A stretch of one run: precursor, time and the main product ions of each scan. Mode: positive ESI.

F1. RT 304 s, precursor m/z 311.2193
121.105 999
142.088 598
155.104 827
175.112 508
181.078 516
214.172 565
251.119 540
277.148 590
289.119 606
309.269 557

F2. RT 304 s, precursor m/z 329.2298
125.095 534
127.104 548
174.988 999
292.196 500
293.217 721
293.254 479
309.115 458
311.217 756
311.238 465
313.189 458

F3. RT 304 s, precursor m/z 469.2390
95.084 178
179.080 154
224.097 169
225.107 159
227.059 195
272.078 161
281.130 163
410.195 186
467.279 210
469.242 999

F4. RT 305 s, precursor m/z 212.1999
125.985 220
133.103 233
139.076 241
144.006 347
149.059 326
169.996 220
186.087 216
195.155 245
195.191 233
212.200 999

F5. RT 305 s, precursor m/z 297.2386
101.056 408
113.062 421
129.054 622
133.063 999
135.039 446
147.061 534
182.780 415
185.015 559
253.097 465
279.233 591

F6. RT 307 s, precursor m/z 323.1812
96.087 421
107.087 452
129.099 452
163.040 421
171.102 434
229.190 421
293.145 471
294.124 446
294.760 490
323.177 999

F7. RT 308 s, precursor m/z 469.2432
99.046 426
138.133 370
171.138 619
217.109 421
227.144 406
247.169 401
364.181 522
467.246 923
467.280 715
469.237 999

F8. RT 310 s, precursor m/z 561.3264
102.066 566
199.108 999
230.243 708
251.123 608
335.192 716
373.235 591
385.211 699
501.507 583
543.299 724
559.314 682

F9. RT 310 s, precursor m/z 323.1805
163.106 318
219.182 343
227.099 304
228.100 348
246.042 372
297.179 318
304.245 372
307.170 441
314.176 299
323.182 999

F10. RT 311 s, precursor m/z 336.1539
123.116 489
124.116 340
125.099 272
135.085 302
136.052 935
183.087 272
192.074 327
242.129 344
292.193 293
336.158 999

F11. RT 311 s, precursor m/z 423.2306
85.041 761
122.950 863
135.122 863
195.138 704
233.150 863
287.212 738
316.187 738
331.208 999
350.183 749
359.292 829

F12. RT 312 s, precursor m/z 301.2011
129.053 999
173.144 642
187.141 631
193.152 620
239.131 652
252.116 673
268.258 663
283.182 694
288.156 999
301.204 715

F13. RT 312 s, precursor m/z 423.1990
98.085 176
99.080 171
139.112 211
180.111 208
182.071 195
189.167 184
195.090 275
291.187 176
391.660 187
423.202 999

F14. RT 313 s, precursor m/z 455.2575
101.062 808
109.102 763
139.107 853
143.083 752
169.127 943
213.042 741
240.127 954
269.194 786
294.678 999
451.242 842

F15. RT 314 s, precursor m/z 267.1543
125.066 287
141.130 443
161.026 305
163.129 211
165.179 309
185.121 251
251.201 242
263.107 242
265.149 224
267.158 999

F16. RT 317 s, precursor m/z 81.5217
79.020 999

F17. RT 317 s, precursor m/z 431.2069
123.077 719
133.062 784
154.939 677
254.247 784
275.796 561
298.118 710
298.260 735
298.281 999
350.268 627
429.282 644

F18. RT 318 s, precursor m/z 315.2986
75.045 305
149.060 793
157.117 282
254.250 999
255.249 287
259.219 296
279.831 296
280.937 331
297.226 291
315.300 412

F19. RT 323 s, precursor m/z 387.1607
133.100 338
136.917 495
154.931 412
191.135 301
255.136 305
256.165 537
277.214 375
323.118 513
341.127 999
359.138 361

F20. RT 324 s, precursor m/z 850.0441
161.101 153
186.136 144
227.929 177
314.119 141
342.951 144
359.940 175
360.015 157
808.000 999
809.000 336
810.007 144

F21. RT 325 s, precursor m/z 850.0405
165.084 210
228.911 146
312.147 142
543.958 134
564.977 187
675.978 132
805.426 132
807.995 999
808.991 328
850.048 467

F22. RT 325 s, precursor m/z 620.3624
227.130 999
295.187 364
296.938 375
311.126 896
312.129 369
397.217 527
567.313 527
585.332 722
586.332 396
603.312 358

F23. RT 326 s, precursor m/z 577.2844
199.171 179
265.155 173
311.128 999
312.127 181
347.272 173
452.209 205
539.334 238
560.304 176
561.361 179
575.336 230

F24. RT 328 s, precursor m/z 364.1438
109.100 581
123.119 532
136.940 565
138.910 524
153.082 549
172.944 557
195.055 581
202.108 581
329.286 557
359.140 999

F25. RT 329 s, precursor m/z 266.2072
98.991 407
127.077 375
127.110 354
129.063 296
149.131 407
150.030 338
155.108 328
185.039 354
193.078 296
266.206 999

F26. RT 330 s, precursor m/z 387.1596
154.933 842
190.949 375
201.146 387
291.211 329
308.884 325
341.128 999
343.133 394
359.140 352
360.140 425
364.141 356

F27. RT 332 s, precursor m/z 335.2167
121.039 500
150.057 444
222.108 516
245.229 484
288.183 690
298.183 476
298.259 460
299.245 460
324.183 516
335.218 999

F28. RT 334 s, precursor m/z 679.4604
184.075 424
237.113 392
337.102 803
363.205 459
365.131 584
365.269 375
470.288 388
525.743 370
659.374 375
679.465 999

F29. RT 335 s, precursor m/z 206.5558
105.033 999
113.049 182
116.999 159
174.967 180
179.000 384
180.008 170
195.051 792
197.014 311
204.035 182
204.053 162

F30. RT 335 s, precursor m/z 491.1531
105.032 287
149.061 239
160.991 191
162.811 186
179.003 250
267.050 184
334.094 999
335.098 351
371.072 232
475.097 305

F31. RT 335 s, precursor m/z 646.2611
89.061 71
149.060 658
315.119 320
316.121 138
329.166 71
332.149 144
335.193 86
337.103 999
409.045 67
551.353 68

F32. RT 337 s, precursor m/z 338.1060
107.054 250
132.087 209
163.114 284
172.789 246
179.109 209
278.311 236
291.180 253
304.173 212
317.188 219
338.109 999

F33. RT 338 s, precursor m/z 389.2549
149.020 683
167.031 428
177.022 347
189.114 571
201.145 999
226.111 403
227.125 810
245.139 449
245.204 372
371.240 637

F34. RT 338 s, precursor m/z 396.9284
98.985 999
128.108 423
132.860 483
208.954 503
232.214 404
307.193 648
318.919 437
320.925 754
395.328 437
396.926 463

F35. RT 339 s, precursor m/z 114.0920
75.068 113
85.063 127
114.092 999

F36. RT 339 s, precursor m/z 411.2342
80.060 690
91.048 659
106.073 762
125.097 999
175.146 700
263.159 690
278.139 669
386.157 762
389.249 742
395.258 875

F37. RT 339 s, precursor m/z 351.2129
135.111 464
140.032 999
156.192 567
175.083 380
243.197 393
289.237 412
303.199 387
305.210 400
338.198 400
351.211 902

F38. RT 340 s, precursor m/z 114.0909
106.139 210
114.091 999

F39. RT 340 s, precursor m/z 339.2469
107.084 381
109.098 363
201.081 375
207.093 400
254.175 357
319.199 339
332.681 363
337.096 999
337.109 999
339.250 678

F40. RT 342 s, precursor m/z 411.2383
97.065 136
146.104 171
180.009 171
227.125 142
239.079 138
380.695 150
393.274 142
409.199 184
409.224 194
411.233 999

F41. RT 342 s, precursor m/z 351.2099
107.048 226
123.117 255
140.036 212
256.162 234
280.161 266
295.197 208
313.193 244
314.218 309
349.692 216
351.212 999

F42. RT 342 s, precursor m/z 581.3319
97.097 416
125.059 248
133.082 248
151.081 251
180.105 248
183.111 251
252.801 292
392.223 248
579.341 587
581.332 999

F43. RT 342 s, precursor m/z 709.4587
191.105 384
329.181 431
335.173 396
428.204 449
537.356 414
577.348 473
606.798 390
691.445 438
692.459 479
709.468 999

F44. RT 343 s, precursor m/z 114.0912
103.505 221
114.092 999

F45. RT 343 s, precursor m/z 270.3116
89.058 278
151.113 250
158.187 259
229.218 302
233.181 259
249.042 311
249.119 311
251.189 320
258.136 250
270.313 999

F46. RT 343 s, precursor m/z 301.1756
123.109 475
137.161 540
206.121 588
225.081 524
226.215 999
282.271 451
283.217 435
284.298 644
299.149 443
301.171 628

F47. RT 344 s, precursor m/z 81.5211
79.016 999

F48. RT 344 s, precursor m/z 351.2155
121.092 253
123.111 244
135.120 253
147.074 291
171.100 270
186.139 253
214.129 296
307.197 261
333.157 317
351.212 999

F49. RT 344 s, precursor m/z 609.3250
227.129 260
305.109 144
313.179 210
337.111 195
351.680 148
421.214 391
437.206 232
605.448 157
607.393 357
609.326 999

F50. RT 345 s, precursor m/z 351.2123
127.120 486
139.051 426
147.113 400
175.143 440
195.091 420
271.161 440
313.193 599
333.059 400
333.208 393
351.210 999

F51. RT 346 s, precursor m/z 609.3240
157.053 184
171.095 224
189.129 189
207.102 177
258.286 219
399.240 212
444.285 197
607.396 287
607.691 184
609.326 999

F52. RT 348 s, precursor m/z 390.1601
149.024 643
199.166 606
241.147 606
243.156 659
287.189 999
305.198 957
349.137 441
367.145 802
369.190 404
385.158 808

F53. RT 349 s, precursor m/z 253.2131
94.077 431
95.086 449
119.083 347
129.090 401
147.139 401
185.159 359
191.179 443
231.148 401
233.126 437
253.212 999

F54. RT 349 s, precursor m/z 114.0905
96.076 89
114.091 999

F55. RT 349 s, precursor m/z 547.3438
164.108 240
199.173 277
221.185 188
232.086 188
266.240 191
278.102 208
287.199 188
307.140 234
545.360 338
547.338 999

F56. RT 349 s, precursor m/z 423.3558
104.111 599
105.066 749
111.058 682
117.083 558
139.079 558
176.131 591
187.149 583
199.160 566
209.132 591
320.292 999

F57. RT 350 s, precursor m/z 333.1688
107.095 251
149.059 225
155.187 229
177.159 229
227.122 225
239.180 229
247.216 222
253.214 999
254.217 312
315.267 276

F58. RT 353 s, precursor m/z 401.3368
143.007 149
228.127 142
241.146 124
254.105 157
270.242 117
282.278 999
373.150 168
389.719 128
399.166 131
399.257 165

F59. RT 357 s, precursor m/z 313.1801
97.103 285
126.097 281
147.130 314
149.059 999
149.099 281
171.027 338
209.117 328
235.216 290
241.165 319
257.137 338

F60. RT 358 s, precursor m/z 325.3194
85.030 143
93.074 141
129.050 122
153.092 124
193.130 156
248.189 135
260.149 141
297.086 132
308.319 124
325.322 999

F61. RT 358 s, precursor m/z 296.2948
91.058 277
94.933 245
95.088 277
97.058 241
111.081 268
113.093 299
127.111 299
148.120 241
219.182 250
296.291 999

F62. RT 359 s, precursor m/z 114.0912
111.518 141
114.091 999

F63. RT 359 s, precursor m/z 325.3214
115.072 349
136.998 554
143.105 385
191.045 409
191.105 385
194.071 337
215.163 373
307.261 367
308.281 439
325.323 999

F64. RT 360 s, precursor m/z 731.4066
292.279 42
297.194 33
297.240 999
298.242 131
299.245 46
377.196 468
377.254 50
378.202 80
379.190 47
379.241 38

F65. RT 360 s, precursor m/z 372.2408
107.070 999
107.087 387
131.083 326
137.142 330
175.125 321
184.081 313
187.024 513
275.255 964
276.259 751
277.261 460

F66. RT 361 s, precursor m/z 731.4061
79.055 48
177.109 60
297.240 999
297.286 55
298.240 179
316.697 51
377.199 312
378.201 125
439.221 47
731.409 56

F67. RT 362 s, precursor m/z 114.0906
85.067 78
95.083 102
96.082 63
114.092 999

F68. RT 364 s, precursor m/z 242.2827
109.058 75
109.100 78
111.088 78
141.071 70
177.143 96
188.102 86
197.129 109
207.141 68
223.170 73
242.281 999

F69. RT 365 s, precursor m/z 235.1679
104.909 583
111.077 472
119.090 564
153.126 546
155.024 592
179.106 999
188.034 435
188.130 629
194.916 527
235.165 999

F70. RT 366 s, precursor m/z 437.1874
83.053 396
89.062 580
173.074 288
190.128 307
221.142 400
259.155 311
341.263 369
423.330 442
423.395 392
437.192 999

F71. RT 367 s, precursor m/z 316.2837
95.086 776
109.096 517
120.958 999
127.019 810
128.031 461
149.060 768
193.191 524
255.233 803
307.099 573
316.286 636

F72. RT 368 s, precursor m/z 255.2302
85.103 478
97.065 999
125.101 571
139.106 492
143.124 471
163.149 856
200.113 478
219.213 792
237.219 956
255.234 849

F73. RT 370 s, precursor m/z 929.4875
339.152 70
385.291 999
386.297 245
387.291 71
481.215 49
487.231 193
488.221 129
849.523 131
850.524 51
851.528 52

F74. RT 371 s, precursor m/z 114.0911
114.008 18
114.091 999

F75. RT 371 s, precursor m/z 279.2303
91.056 214
95.087 419
102.990 217
123.143 224
127.070 211
149.027 230
164.120 214
219.246 214
257.162 243
279.228 999

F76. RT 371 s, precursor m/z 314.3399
95.100 263
105.035 434
135.043 291
149.061 790
179.135 215
211.204 222
233.187 205
254.257 188
280.890 233
314.338 999

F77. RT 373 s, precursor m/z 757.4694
118.083 92
133.081 86
168.809 117
229.122 95
278.221 123
309.286 99
377.282 102
380.152 90
385.292 137
757.472 999

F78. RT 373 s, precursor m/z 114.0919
96.085 101
96.105 85
114.091 999

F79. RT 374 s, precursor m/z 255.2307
107.086 695
109.101 999
125.102 686
141.086 686
167.155 666
177.194 764
197.163 686
219.207 686
237.220 872
255.234 882

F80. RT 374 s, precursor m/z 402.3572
119.855 202
163.072 442
283.262 999
284.262 501
299.135 205
341.251 229
342.277 258
347.254 208
400.346 647
402.352 723

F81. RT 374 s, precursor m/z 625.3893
109.061 262
140.072 252
143.083 245
227.196 232
332.233 276
365.147 375
493.053 235
547.380 273
623.366 494
625.393 999

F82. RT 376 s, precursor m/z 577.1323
102.068 250
115.072 243
150.140 311
193.048 279
194.051 250
197.090 243
231.118 264
365.139 362
429.312 319
577.124 999

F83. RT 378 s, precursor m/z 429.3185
106.036 39
167.124 44
263.075 42
265.162 40
282.101 40
309.282 102
310.277 166
328.194 47
367.272 41
429.321 999

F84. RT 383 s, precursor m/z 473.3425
80.067 219
149.089 206
159.084 206
166.090 244
178.925 222
210.110 209
312.191 254
427.181 279
471.321 333
473.348 999

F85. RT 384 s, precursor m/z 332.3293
91.056 197
117.066 83
149.059 115
212.138 75
240.271 179
241.271 101
274.200 76
300.694 79
313.186 88
332.327 999

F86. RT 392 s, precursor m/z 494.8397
133.085 999
144.075 888
261.135 940
301.196 799
435.240 718
451.190 762
469.203 659
479.303 755
486.321 999
486.831 718

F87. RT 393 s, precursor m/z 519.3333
114.102 290
133.085 673
144.069 287
149.104 283
216.840 287
220.007 290
243.151 307
245.136 314
517.373 342
519.326 999

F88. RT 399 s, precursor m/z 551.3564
133.081 139
254.140 118
299.194 118
309.185 124
327.189 126
333.185 131
335.203 134
549.316 175
549.380 118
551.351 999

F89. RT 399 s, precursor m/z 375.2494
111.073 80
157.122 83
165.092 86
196.103 92
205.021 82
217.039 92
234.266 104
258.171 86
285.175 83
375.252 999

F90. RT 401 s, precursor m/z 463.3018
111.120 141
133.085 135
144.076 158
188.099 150
210.119 134
232.126 234
373.214 154
419.219 121
455.334 123
463.301 999

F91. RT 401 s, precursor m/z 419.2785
175.099 145
195.126 137
215.179 143
232.129 152
254.137 137
307.181 205
315.205 132
321.159 139
395.173 211
419.273 999

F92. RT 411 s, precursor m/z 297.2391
139.154 27
161.137 27
163.142 24
197.115 23
232.126 25
243.213 30
247.079 23
249.927 23
266.874 24
297.240 999

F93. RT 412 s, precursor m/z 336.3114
85.102 802
95.090 802
111.077 886
154.124 914
277.148 886
293.700 802
299.170 914
314.906 914
318.383 999
319.285 872

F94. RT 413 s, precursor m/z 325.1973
95.059 92
95.090 106
121.111 100
165.082 92
203.110 89
233.226 88
254.117 91
302.164 101
306.212 110
325.198 999

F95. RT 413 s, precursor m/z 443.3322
110.061 89
123.113 156
133.105 89
135.108 156
233.135 106
339.258 104
383.325 97
419.365 99
441.268 128
443.332 999

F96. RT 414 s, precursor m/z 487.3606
101.058 120
133.080 248
145.090 123
292.135 132
299.270 132
415.255 127
425.346 140
439.812 132
485.385 243
487.360 999

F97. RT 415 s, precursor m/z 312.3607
104.042 81
122.107 93
123.115 80
147.113 82
179.889 84
209.051 75
219.211 80
290.851 92
296.352 85
312.360 999

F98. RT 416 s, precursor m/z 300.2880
95.088 347
111.115 216
113.095 213
157.117 204
193.147 207
214.266 244
234.187 219
263.238 442
283.260 326
300.286 999

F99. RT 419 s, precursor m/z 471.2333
161.061 138
188.106 219
320.717 130
391.340 371
392.357 203
453.330 176
464.803 138
469.331 217
469.397 132
471.234 999

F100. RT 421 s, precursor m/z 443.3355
125.106 153
136.124 146
141.991 165
188.105 167
217.138 155
301.225 146
351.698 155
364.348 205
441.344 231
443.334 999

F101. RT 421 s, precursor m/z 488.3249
89.062 131
127.149 65
133.088 151
195.118 153
391.342 999
392.341 264
393.336 114
395.130 56
408.369 139
413.319 68

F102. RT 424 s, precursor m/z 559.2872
210.115 42
347.261 44
417.804 44
439.351 54
471.225 60
480.514 53
513.355 41
515.478 41
549.903 46
559.291 999

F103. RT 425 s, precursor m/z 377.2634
76.112 336
97.099 283
111.127 293
133.087 303
141.161 293
195.119 999
196.131 283
260.149 375
342.157 283
377.259 937

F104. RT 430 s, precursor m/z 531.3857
283.264 117
290.198 76
373.235 90
419.155 128
420.148 153
433.152 512
434.157 96
477.212 146
529.353 104
531.385 999

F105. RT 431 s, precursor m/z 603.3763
133.087 374
155.185 105
177.113 192
221.140 135
283.174 150
285.273 215
327.205 119
483.360 141
523.416 999
524.424 207

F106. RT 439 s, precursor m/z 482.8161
95.052 244
133.086 226
139.116 244
151.099 247
188.135 265
189.104 230
199.129 230
447.336 233
481.312 564
482.817 999

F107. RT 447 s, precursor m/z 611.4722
127.150 394
133.084 729
137.091 292
144.074 332
168.099 295
177.110 456
252.128 335
285.278 427
609.750 332
611.473 999

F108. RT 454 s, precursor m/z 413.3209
85.101 210
95.083 272
96.978 217
115.085 210
187.108 227
191.168 217
211.094 203
311.061 217
411.315 300
413.318 999

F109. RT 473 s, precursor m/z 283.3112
135.139 337
139.137 310
149.158 463
153.153 324
167.171 255
181.190 227
247.283 571
265.298 999
266.302 285
283.312 356

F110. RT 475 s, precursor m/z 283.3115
93.085 465
97.116 557
111.103 468
121.121 557
129.110 511
143.129 475
195.206 511
247.284 696
265.294 999
283.311 765

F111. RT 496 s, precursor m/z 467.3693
136.085 102
183.205 109
189.066 104
212.164 106
237.177 127
357.132 138
401.194 113
465.297 108
465.371 235
467.371 999

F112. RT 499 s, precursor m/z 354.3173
86.048 416
99.059 340
101.062 340
147.086 362
159.122 410
313.292 589
331.301 999
332.305 535
349.311 697
354.320 794

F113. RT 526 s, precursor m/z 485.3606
140.067 220
143.123 252
149.138 229
169.052 206
197.226 203
225.075 239
415.266 331
441.210 213
482.266 210
485.367 999

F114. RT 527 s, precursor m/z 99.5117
97.115 999

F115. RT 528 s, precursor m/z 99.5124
90.501 75
96.374 34
97.009 342
98.009 267
99.513 999

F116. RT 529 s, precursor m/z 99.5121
88.003 918
88.115 133
88.998 503
97.010 999
98.002 459

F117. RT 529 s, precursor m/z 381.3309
129.056 110
131.936 94
160.069 134
233.196 98
239.048 124
325.276 100
336.164 104
357.166 88
363.263 120
381.329 999

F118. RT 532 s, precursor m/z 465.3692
117.092 129
149.057 86
150.025 90
150.069 96
159.971 84
161.091 95
387.301 95
447.385 110
463.359 109
465.370 999

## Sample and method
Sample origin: Homo sapiens
Acquired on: maXis
Extract: ethanol-water (1:1)
Clinical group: healthy
Material: skin swab, thumb
Method: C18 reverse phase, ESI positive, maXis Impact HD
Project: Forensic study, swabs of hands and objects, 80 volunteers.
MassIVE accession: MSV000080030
